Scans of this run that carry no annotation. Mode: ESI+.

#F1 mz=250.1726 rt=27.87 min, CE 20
149.024	999

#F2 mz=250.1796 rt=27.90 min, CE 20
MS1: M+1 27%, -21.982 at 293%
250.177	999

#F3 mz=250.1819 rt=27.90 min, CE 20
250.177	999

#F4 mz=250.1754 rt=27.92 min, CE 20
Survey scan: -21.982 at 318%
250.176	999

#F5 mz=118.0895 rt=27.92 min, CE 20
118.086	999

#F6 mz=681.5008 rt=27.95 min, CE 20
663.455	999
664.456	442

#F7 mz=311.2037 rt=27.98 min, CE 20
91.054	999
149.025	492
311.202	721

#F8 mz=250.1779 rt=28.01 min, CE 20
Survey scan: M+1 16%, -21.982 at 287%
250.176	999

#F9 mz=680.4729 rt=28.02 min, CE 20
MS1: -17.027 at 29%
607.390	304
663.451	999
664.461	530

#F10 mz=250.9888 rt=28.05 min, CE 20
250.179	999

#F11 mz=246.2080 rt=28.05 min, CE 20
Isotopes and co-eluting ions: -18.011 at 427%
88.076	376
246.207	999

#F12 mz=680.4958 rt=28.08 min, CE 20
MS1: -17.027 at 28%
663.454	999
664.461	419

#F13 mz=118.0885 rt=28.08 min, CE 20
118.087	999

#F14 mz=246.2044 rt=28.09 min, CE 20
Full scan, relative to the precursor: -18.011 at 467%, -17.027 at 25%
246.208	999

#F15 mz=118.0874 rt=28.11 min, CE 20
118.088	999

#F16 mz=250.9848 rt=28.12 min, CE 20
250.181	999

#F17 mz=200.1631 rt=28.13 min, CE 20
81.070	915
95.085	999

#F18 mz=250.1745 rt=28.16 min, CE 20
250.179	999

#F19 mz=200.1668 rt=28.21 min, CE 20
81.069	999

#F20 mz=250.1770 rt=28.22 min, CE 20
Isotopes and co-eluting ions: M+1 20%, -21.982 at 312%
250.178	999

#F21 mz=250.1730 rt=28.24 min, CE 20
250.177	999

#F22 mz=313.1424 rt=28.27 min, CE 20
91.055	999
311.201	345

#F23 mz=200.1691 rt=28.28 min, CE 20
81.070	999
95.085	990

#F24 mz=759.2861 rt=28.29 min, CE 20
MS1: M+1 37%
475.170	999
759.292	905

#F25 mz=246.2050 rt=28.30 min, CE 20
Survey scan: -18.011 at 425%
246.207	999

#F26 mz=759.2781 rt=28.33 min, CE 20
475.172	999
759.286	899

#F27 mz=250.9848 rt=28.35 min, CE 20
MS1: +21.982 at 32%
223.977	999

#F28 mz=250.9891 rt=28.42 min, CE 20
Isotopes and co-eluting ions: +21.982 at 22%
223.978	999

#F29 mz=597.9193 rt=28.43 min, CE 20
555.887	999

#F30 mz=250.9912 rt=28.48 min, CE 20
223.980	999

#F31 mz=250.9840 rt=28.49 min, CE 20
223.978	999
241.988	978

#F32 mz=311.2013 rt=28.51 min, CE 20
91.055	839
311.202	999

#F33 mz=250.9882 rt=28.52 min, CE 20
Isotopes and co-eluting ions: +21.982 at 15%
196.965	657
223.978	750
241.990	999
250.987	488

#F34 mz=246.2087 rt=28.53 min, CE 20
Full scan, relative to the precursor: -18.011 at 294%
246.207	999

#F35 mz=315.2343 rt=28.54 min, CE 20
91.054	631
315.234	999

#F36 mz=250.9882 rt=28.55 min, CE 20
196.968	618
223.976	999
241.986	749

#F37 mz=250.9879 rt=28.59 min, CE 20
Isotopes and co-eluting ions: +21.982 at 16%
196.967	660
223.977	792
241.989	999

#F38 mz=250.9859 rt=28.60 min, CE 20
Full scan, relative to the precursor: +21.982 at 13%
196.966	408
223.978	999
241.988	799
250.988	412

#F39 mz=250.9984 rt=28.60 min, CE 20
223.977	999
241.986	717

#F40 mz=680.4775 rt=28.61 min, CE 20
607.396	192
663.457	999
664.459	392

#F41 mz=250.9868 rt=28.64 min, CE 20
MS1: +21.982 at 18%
196.966	794
223.977	768
241.987	999
250.989	525

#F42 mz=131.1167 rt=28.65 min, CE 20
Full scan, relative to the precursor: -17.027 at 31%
73.065	999

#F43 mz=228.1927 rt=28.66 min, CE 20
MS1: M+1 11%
67.055	538
81.070	706
95.086	999
109.101	317

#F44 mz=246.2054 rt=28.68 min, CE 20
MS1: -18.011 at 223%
246.206	999

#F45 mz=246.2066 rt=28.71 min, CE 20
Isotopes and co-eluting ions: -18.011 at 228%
246.207	999

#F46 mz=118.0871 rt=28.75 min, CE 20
72.081	999

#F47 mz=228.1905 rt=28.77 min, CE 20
69.070	509
81.070	639
83.084	520
95.086	999
109.103	727

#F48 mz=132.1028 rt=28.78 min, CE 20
73.065	999

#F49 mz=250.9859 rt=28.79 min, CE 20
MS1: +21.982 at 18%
223.977	999
241.988	893

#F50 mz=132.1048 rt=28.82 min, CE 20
73.065	999

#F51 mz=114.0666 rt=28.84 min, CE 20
70.066	999

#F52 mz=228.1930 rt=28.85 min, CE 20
95.086	999
109.102	592

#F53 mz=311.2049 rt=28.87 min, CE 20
91.055	803
311.201	999

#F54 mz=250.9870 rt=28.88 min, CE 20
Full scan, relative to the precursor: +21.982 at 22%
196.967	622
223.977	821
241.987	999

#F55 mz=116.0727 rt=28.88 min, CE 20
70.064	999
72.081	883

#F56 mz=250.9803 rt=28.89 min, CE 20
196.966	690
223.978	999
241.988	861

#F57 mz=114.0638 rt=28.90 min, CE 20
70.065	999

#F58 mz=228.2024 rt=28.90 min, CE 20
67.054	562
81.070	471
95.085	999
109.102	420

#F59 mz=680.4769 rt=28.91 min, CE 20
607.396	199
663.455	999
664.461	422

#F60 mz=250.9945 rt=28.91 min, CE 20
196.965	503
223.977	999
241.986	744

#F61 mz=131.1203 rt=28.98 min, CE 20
73.065	999

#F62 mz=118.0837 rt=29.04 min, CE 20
72.081	999

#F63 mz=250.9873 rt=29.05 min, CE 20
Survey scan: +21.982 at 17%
196.965	862
223.978	999
241.987	912
250.990	774

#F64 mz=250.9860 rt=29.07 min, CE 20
196.965	427
223.977	999
241.987	497

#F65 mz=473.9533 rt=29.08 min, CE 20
473.956	999

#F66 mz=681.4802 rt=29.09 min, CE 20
607.395	231
663.456	999
664.458	520

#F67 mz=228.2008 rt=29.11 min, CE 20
81.070	310
83.086	301
95.085	999

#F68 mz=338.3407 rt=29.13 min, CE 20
90.056	999

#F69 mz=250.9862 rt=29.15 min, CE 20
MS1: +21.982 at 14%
196.965	549
223.977	984
241.988	999
250.988	540

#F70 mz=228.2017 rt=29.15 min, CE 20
67.054	368
81.070	394
95.086	999
109.102	406

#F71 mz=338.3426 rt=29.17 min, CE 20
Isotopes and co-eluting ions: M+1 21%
338.344	999

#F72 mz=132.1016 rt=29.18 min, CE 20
73.065	999

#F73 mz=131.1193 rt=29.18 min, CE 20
73.065	999
86.097	376

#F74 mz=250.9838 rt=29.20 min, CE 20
196.967	429
223.976	999
241.987	683
250.988	388

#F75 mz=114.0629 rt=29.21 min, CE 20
70.065	999

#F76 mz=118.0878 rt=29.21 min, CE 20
72.080	999

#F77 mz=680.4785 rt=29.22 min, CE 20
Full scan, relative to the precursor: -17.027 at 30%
663.454	999
664.458	581

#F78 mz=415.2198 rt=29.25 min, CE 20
119.086	999

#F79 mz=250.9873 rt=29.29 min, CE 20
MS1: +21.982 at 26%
196.966	591
223.977	927
241.987	999
250.988	504

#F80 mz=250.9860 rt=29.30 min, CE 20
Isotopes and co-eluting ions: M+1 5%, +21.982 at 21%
196.967	455
223.977	837
241.988	999
250.987	417

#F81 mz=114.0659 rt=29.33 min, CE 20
70.065	999

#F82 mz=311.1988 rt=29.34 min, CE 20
91.054	999
149.023	478
311.200	684

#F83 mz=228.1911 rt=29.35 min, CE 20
81.070	347
95.085	999
109.102	586

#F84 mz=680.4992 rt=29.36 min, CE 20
607.392	203
663.456	999
664.461	591

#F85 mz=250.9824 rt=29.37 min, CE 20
196.967	515
223.977	999
241.987	719

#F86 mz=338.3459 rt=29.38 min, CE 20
338.341	999

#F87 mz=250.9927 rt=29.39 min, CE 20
196.966	565
223.977	999
241.988	867

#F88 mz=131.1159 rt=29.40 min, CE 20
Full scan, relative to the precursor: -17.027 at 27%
73.065	999
86.096	602

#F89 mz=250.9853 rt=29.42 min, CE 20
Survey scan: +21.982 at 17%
196.967	570
223.977	857
241.986	999

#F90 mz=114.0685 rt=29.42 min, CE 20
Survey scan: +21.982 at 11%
114.066	999

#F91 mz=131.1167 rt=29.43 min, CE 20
73.065	999
86.097	477

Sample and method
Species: Homo sapiens
Instrument: Bruker Impact II QqTOF
Preparation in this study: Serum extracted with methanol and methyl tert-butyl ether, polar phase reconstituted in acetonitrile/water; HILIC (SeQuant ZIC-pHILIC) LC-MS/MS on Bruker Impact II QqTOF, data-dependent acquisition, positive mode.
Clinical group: decompensated NAFLD-related cirrhosis
Material: serum
Method: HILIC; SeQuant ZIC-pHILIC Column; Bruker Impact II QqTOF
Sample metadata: chromatography: HILIC; SeQuant ZIC-pHILIC Column
Study: Cirrhosis-related metabolomics study
